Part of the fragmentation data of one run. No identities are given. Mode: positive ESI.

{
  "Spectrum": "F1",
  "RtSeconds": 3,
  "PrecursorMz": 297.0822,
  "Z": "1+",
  "peakList": [[284.033,17],[283.031,100],[281.050,27],[250.938,25],[232.928,81],[164.947,17],[91.057,17],[84.960,23],[74.097,14]]
}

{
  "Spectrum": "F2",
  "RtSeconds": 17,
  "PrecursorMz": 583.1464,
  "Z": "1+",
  "peakList": [[242.034,8],[241.031,100],[224.005,1],[195.026,8],[177.999,4],[153.999,6],[152.987,2],[151.984,56],[122.027,16],[120.011,20],[74.024,7],[74.006,2]]
}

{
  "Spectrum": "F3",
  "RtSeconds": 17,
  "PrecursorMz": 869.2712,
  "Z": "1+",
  "peakList": [[528.162,7],[527.158,37],[366.109,13],[365.106,100],[355.109,7],[354.109,7],[347.095,2],[274.082,4],[273.082,5],[265.078,2],[264.077,4],[256.070,1],[255.071,2],[203.053,15],[193.055,1],[192.055,2],[185.042,7],[184.049,2],[183.050,4],[174.045,1],[145.050,3],[127.039,5],[97.028,2],[91.039,1],[85.029,7],[69.034,1]]
}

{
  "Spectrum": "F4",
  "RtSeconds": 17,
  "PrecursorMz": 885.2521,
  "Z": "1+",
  "peakList": [[544.136,7],[543.133,29],[485.303,4],[382.083,12],[381.080,100],[241.031,5],[151.984,2],[145.050,5],[127.039,5],[85.029,5]]
}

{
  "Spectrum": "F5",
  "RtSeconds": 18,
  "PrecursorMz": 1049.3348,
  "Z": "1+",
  "peakList": [[366.109,11],[365.106,100],[203.053,13],[185.042,8]]
}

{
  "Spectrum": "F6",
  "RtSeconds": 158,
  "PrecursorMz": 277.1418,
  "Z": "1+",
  "peakList": [[277.140,100],[236.940,9],[236.175,12],[235.170,41],[231.934,11],[213.923,75],[212.946,12],[157.049,12],[146.977,7],[84.960,9],[58.041,6],[57.071,8],[53.954,5]]
}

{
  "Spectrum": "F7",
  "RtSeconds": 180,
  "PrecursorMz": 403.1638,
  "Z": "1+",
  "peakList": [[403.164,100],[232.929,17],[220.282,3],[64.978,4]]
}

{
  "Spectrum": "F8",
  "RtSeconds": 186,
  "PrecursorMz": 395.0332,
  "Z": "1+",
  "peakList": [[395.034,7],[390.056,2],[386.052,16],[385.049,100],[383.789,2],[379.085,3],[377.951,2],[370.025,7],[368.042,16],[367.039,94],[361.073,2],[355.044,25],[349.029,11],[280.332,2],[172.831,2],[161.007,2],[133.065,4],[112.100,2],[57.019,1]]
}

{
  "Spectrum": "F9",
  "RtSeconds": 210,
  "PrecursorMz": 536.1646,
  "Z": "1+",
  "peakList": [[515.526,8],[450.385,8],[374.794,7],[359.026,9],[310.343,7],[300.063,30],[299.061,100],[281.050,13],[219.156,7],[168.054,7],[167.056,30],[149.045,14],[91.058,11],[73.047,8],[63.983,7],[61.025,6],[50.966,7]]
}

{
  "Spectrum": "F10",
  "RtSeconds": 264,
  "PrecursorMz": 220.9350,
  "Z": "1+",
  "peakList": [[193.159,3],[183.828,2],[178.122,7],[174.985,2],[161.134,1],[157.973,2],[153.090,2],[145.177,2],[119.049,4],[119.041,1],[106.016,2],[104.023,2],[90.977,100],[87.044,2],[59.050,2],[58.066,4],[57.070,6]]
}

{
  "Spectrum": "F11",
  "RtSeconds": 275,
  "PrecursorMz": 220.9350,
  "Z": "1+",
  "peakList": [[178.123,2],[163.039,2],[151.076,2],[119.049,7],[90.977,100],[88.866,1],[87.044,3],[83.913,1],[69.070,2],[59.050,2],[58.066,3],[57.070,2]]
}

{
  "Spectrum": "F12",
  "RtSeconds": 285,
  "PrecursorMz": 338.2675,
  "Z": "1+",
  "peakList": [[338.266,100],[296.149,6],[232.928,8],[217.896,4],[149.071,4],[121.065,3],[80.948,6],[70.915,3],[55.920,3]]
}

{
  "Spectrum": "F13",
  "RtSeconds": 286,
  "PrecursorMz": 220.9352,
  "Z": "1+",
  "peakList": [[198.002,2],[178.123,4],[157.974,4],[156.945,2],[144.034,2],[142.125,2],[134.012,2],[121.064,2],[119.049,7],[110.096,2],[98.987,2],[91.980,2],[90.977,100],[87.044,7],[61.902,1],[59.050,3],[58.066,4],[57.070,3],[50.036,2]]
}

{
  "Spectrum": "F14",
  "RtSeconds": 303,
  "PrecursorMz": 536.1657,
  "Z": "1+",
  "peakList": [[344.976,13],[300.062,14],[299.062,100],[281.051,12],[271.717,5],[239.095,7],[167.055,35],[149.045,24],[100.960,6],[91.057,7],[73.047,8],[70.052,5],[64.978,7]]
}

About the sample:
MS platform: Q Exactive
Study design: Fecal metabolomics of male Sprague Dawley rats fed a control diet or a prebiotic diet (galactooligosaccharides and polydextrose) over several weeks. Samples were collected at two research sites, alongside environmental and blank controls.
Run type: medium control
Material: food
Treatment: control diet
Project: ONR RatStudy
Repository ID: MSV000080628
